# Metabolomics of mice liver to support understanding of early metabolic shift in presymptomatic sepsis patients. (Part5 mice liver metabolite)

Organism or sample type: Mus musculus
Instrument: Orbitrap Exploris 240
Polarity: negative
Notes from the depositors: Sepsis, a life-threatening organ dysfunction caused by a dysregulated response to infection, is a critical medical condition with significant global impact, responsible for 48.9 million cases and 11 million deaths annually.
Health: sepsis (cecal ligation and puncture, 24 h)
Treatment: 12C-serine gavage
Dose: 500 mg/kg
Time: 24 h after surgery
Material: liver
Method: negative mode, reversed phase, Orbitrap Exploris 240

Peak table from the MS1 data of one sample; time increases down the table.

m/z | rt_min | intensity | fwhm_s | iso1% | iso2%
298.906 | 2.63 | 1.9e5 | 5 | 7 | 52
217.931 | 2.63 | 1.2e5 | 4 | - | -
309.989 | 2.63 | 1.1e5 | 4 | - | -
345.966 | 2.63 | 1.1e5 | 3 | - | -
227.960 | 2.63 | 1.0e5 | 5 | - | -
292.871 | 2.63 | 8.4e4 | 4 | - | -
244.963 | 2.63 | 8.3e4 | 4 | - | -
262.015 | 2.63 | 8.2e4 | 4 | - | -
208.910 | 2.63 | 7.3e4 | 4 | - | -
234.934 | 2.63 | 7.1e4 | 5 | - | -
290.010 | 2.63 | 6.8e4 | 4 | - | -
373.890 | 2.63 | 6.3e4 | 5 | - | -
220.936 | 2.63 | 5.8e4 | 4 | - | -
275.907 | 2.63 | 5.3e4 | 5 | - | -
244.004 | 2.63 | 5.1e4 | 4 | - | -
250.905 | 2.63 | 4.8e4 | 4 | - | -
260.934 | 2.63 | 4.5e4 | 4 | - | -
348.888 | 2.63 | 4.4e4 | 4 | - | -
330.917 | 2.63 | 4.4e4 | 4 | - | -
210.907 | 2.63 | 4.3e4 | 4 | - | -
219.928 | 2.63 | 4.2e4 | 4 | - | -
385.891 | 2.63 | 3.9e4 | 4 | - | -
312.911 | 2.64 | 5.7e4 | 4 | - | -
253.908 | 2.64 | 4.8e4 | 4 | - | -
225.934 | 2.64 | 4.3e4 | 3 | - | -
347.963 | 2.64 | 4.0e4 | 4 | - | -
322.940 | 2.64 | 3.8e4 | 5 | - | -
102.934 | 2.65 | 7.1e4 | 9 | - | -
210.879 | 2.71 | 5.6e4 | 10 | - | -
258.182 | 2.73 | 2.5e5 | 5 | 12 | -
129.867 | 2.73 | 1.5e5 | 110 | - | -
148.879 | 2.74 | 9.6e4 | 112 | - | -
165.844 | 2.74 | 7.8e4 | 40 | - | -
228.846 | 2.74 | 7.5e4 | 99 | - | -
126.874 | 2.74 | 4.3e4 | 39 | - | -
116.929 | 2.75 | 2.6e5 | 20 | - | -
100.934 | 2.75 | 2.5e5 | 7 | - | -
119.908 | 2.75 | 7.5e4 | 5 | - | -
267.146 | 2.78 | 6.2e4 | 5 | - | -
205.936 | 2.78 | 4.7e4 | 119 | - | -
226.901 | 2.81 | 7.3e4 | 110 | - | -
102.934 | 2.83 | 7.7e4 | 7 | - | -
145.941 | 2.84 | 5.4e4 | 68 | - | -
310.932 | 2.85 | 5.6e4 | 4 | - | -
285.931 | 2.85 | 4.5e4 | 4 | - | -
365.942 | 2.85 | 4.5e4 | 4 | - | -
307.984 | 2.86 | 2.7e5 | 4 | 11 | -
291.920 | 2.86 | 5.2e4 | 4 | - | -
102.934 | 2.88 | 7.6e4 | 17 | - | -
199.899 | 2.94 | 2.0e5 | 120 | - | -
252.916 | 2.98 | 8.3e4 | 91 | - | -
263.071 | 2.98 | 6.3e4 | 5 | - | -
500.785 | 2.98 | 5.3e4 | 80 | - | -
155.910 | 2.99 | 5.9e4 | 110 | - | -
496.790 | 3.06 | 5.3e4 | 91 | - | -
322.003 | 3.08 | 5.4e4 | 5 | - | -
179.936 | 3.09 | 1.5e5 | 120 | - | -
332.031 | 3.09 | 6.4e4 | 5 | - | -
311.974 | 3.09 | 5.2e4 | 5 | - | -
317.937 | 3.18 | 4.8e4 | 4 | - | -
125.899 | 3.19 | 6.1e4 | 127 | - | -
102.949 | 3.25 | 2.4e5 | 5 | - | -
192.929 | 3.25 | 4.8e4 | 83 | - | -
102.934 | 3.29 | 7.4e4 | 24 | - | -
611.718 | 3.29 | 3.9e4 | 91 | - | -
231.871 | 3.34 | 6.6e4 | 122 | - | -
137.036 | 3.34 | 6.4e4 | 5 | - | -
242.078 | 3.35 | 7.3e4 | 5 | - | -
249.091 | 3.36 | 1.1e5 | 5 | 8 | -
145.941 | 3.38 | 5.2e4 | 28 | - | -
293.885 | 3.41 | 1.2e5 | 90 | - | -
123.878 | 3.41 | 1.0e5 | 89 | - | -
143.884 | 3.41 | 8.7e4 | 89 | - | -
141.913 | 3.41 | 5.6e4 | 134 | - | -
122.894 | 3.41 | 5.5e4 | 126 | - | -
240.872 | 3.41 | 4.9e4 | 95 | - | -
295.882 | 3.41 | 4.2e4 | 80 | - | -
119.908 | 3.41 | 3.8e4 | 11 | - | -
116.929 | 3.47 | 2.7e5 | 91 | - | -
223.902 | 3.47 | 1.3e5 | 119 | - | -
187.874 | 3.48 | 2.0e5 | 100 | - | -
123.902 | 3.48 | 1.7e5 | 86 | - | -
133.907 | 3.48 | 1.2e5 | 59 | - | -
213.873 | 3.48 | 1.1e5 | 100 | - | -
275.919 | 3.48 | 9.6e4 | 90 | - | -
303.913 | 3.48 | 9.5e4 | 91 | - | -
242.887 | 3.48 | 6.7e4 | 91 | - | -
220.909 | 3.48 | 6.6e4 | 110 | - | -
145.881 | 3.48 | 6.1e4 | 82 | - | -
157.863 | 3.48 | 4.7e4 | 101 | - | -
153.913 | 3.49 | 1.6e5 | 120 | - | -
189.871 | 3.49 | 1.3e5 | 100 | - | -
265.890 | 3.49 | 9.8e4 | 90 | - | -
244.130 | 3.49 | 6.3e4 | 5 | - | -
283.856 | 3.49 | 6.2e4 | 54 | - | -
230.843 | 3.49 | 4.8e4 | 24 | - | -
171.879 | 3.54 | 4.5e4 | 88 | - | -
173.093 | 3.56 | 1.7e5 | 5 | 8 | -
352.853 | 3.58 | 7.8e4 | 83 | - | -
102.934 | 3.62 | 7.9e4 | 6 | - | -
195.907 | 3.62 | 3.9e4 | 91 | - | -
169.907 | 3.63 | 7.1e4 | 100 | - | -
286.973 | 3.63 | 4.0e4 | 5 | - | -
309.856 | 3.66 | 4.4e4 | 83 | - | -
133.907 | 3.72 | 1.1e5 | 19 | - | -
554.124 | 3.72 | 6.7e4 | 7 | 30 | -
463.793 | 3.72 | 5.0e4 | 83 | - | -
511.793 | 3.73 | 1.5e5 | 115 | 25 | -
494.790 | 3.74 | 8.6e4 | 114 | 24 | -
453.786 | 3.74 | 6.2e4 | 83 | - | -
145.941 | 3.74 | 5.1e4 | 13 | - | -
102.934 | 3.77 | 7.7e4 | 19 | - | -
338.859 | 3.77 | 7.1e4 | 109 | - | -
498.785 | 3.77 | 5.9e4 | 82 | - | -
244.130 | 3.78 | 2.4e5 | 4 | 14 | -
167.021 | 3.78 | 1.2e5 | 6 | - | -
465.787 | 3.79 | 1.3e5 | 93 | 29 | -
163.941 | 3.81 | 2.3e5 | 128 | - | -
248.904 | 3.81 | 1.1e5 | 110 | - | -
91.912 | 3.81 | 9.5e4 | 131 | - | -
254.952 | 3.83 | 5.9e4 | 4 | - | -
213.918 | 3.83 | 4.5e4 | 6 | - | -
276.018 | 3.84 | 1.3e5 | 4 | 12 | 10
342.997 | 3.84 | 1.1e5 | 4 | - | -
264.981 | 3.84 | 8.3e4 | 4 | - | -
596.882 | 3.84 | 7.5e4 | 4 | 32 | -
360.099 | 3.84 | 6.4e4 | 3 | - | -
231.020 | 3.84 | 5.7e4 | 4 | - | -
433.948 | 3.84 | 5.4e4 | 4 | 25 | -
389.003 | 3.84 | 4.9e4 | 4 | - | -
265.989 | 3.84 | 4.2e4 | 4 | - | -
421.948 | 3.84 | 4.0e4 | 4 | - | -
321.015 | 3.84 | 3.9e4 | 4 | - | -
392.945 | 3.84 | 3.8e4 | 4 | - | -
98.907 | 3.85 | 5.4e4 | 17 | - | -
656.715 | 3.92 | 1.2e5 | 81 | 35 | -
307.856 | 3.98 | 1.5e5 | 141 | - | -
102.934 | 3.98 | 7.1e4 | 98 | - | -
403.008 | 4.02 | 5.9e4 | 5 | - | -
286.081 | 4.03 | 2.7e5 | 4 | 7 | 8
426.230 | 4.03 | 2.6e5 | 3 | 20 | -
275.044 | 4.03 | 2.6e5 | 4 | - | -
136.910 | 4.03 | 2.1e5 | 6 | - | -
353.060 | 4.03 | 2.0e5 | 4 | 17 | -
331.078 | 4.03 | 1.6e5 | 4 | 12 | -
241.083 | 4.03 | 1.6e5 | 4 | - | -
494.218 | 4.03 | 1.4e5 | 3 | 22 | -
444.011 | 4.03 | 1.4e5 | 4 | 21 | -
276.052 | 4.03 | 1.2e5 | 4 | - | -
606.944 | 4.03 | 1.1e5 | 5 | 28 | -
379.218 | 4.03 | 1.0e5 | 4 | - | -
187.109 | 4.03 | 8.9e4 | 5 | - | -
277.041 | 4.03 | 8.5e4 | 4 | - | -
265.015 | 4.03 | 7.5e4 | 4 | - | -
294.088 | 4.03 | 7.5e4 | 4 | - | -
425.224 | 4.03 | 7.0e4 | 3 | - | -
283.077 | 4.03 | 6.7e4 | 4 | - | -
336.235 | 4.03 | 6.6e4 | 3 | - | -
448.212 | 4.03 | 6.5e4 | 3 | - | -
432.011 | 4.03 | 6.2e4 | 4 | - | -
298.050 | 4.03 | 5.9e4 | 4 | - | -
153.900 | 4.03 | 5.8e4 | 7 | - | -
231.054 | 4.03 | 5.5e4 | 4 | - | -
370.196 | 4.03 | 5.4e4 | 3 | - | -
267.012 | 4.03 | 5.1e4 | 5 | - | -
308.864 | 4.03 | 5.0e4 | 27 | - | -
493.211 | 4.03 | 4.6e4 | 3 | - | -
213.918 | 4.03 | 4.6e4 | 7 | - | -
163.929 | 4.03 | 4.1e4 | 7 | - | -
284.066 | 4.04 | 1.4e5 | 4 | - | -
399.065 | 4.04 | 1.3e5 | 4 | 11 | -
343.031 | 4.04 | 6.3e4 | 5 | - | -
302.063 | 4.04 | 4.4e4 | 4 | - | -
274.037 | 4.04 | 4.1e4 | 4 | - | -
300.992 | 4.04 | 3.8e4 | 5 | - | -
293.885 | 4.09 | 8.8e4 | 7 | - | -
265.890 | 4.09 | 8.0e4 | 7 | - | -
240.872 | 4.09 | 4.1e4 | 7 | - | -
233.931 | 4.14 | 1.6e5 | 134 | - | -
133.907 | 4.14 | 1.0e5 | 23 | - | -
216.099 | 4.14 | 6.9e4 | 7 | - | -
117.936 | 4.14 | 3.9e4 | 106 | - | -
136.902 | 4.15 | 4.4e4 | 127 | - | -
190.888 | 4.15 | 3.9e4 | 35 | - | -
304.869 | 4.16 | 2.2e5 | 119 | 15 | -
348.859 | 4.16 | 1.9e5 | 149 | - | -
101.941 | 4.16 | 1.8e5 | 126 | - | -
213.918 | 4.16 | 9.4e4 | 6 | - | -
274.859 | 4.16 | 8.6e4 | 111 | - | -
203.890 | 4.16 | 5.0e4 | 8 | - | -
389.003 | 4.17 | 1.5e5 | 7 | - | -
254.952 | 4.17 | 1.1e5 | 6 | - | -
166.051 | 4.17 | 1.0e5 | 6 | - | -
287.987 | 4.17 | 8.9e4 | 6 | - | -
332.968 | 4.17 | 8.6e4 | 7 | - | -
292.000 | 4.17 | 8.0e4 | 6 | - | -
256.948 | 4.17 | 7.6e4 | 5 | - | -
290.929 | 4.17 | 4.9e4 | 6 | - | -
292.926 | 4.17 | 4.5e4 | 6 | - | -
185.947 | 4.17 | 4.5e4 | 10 | - | -
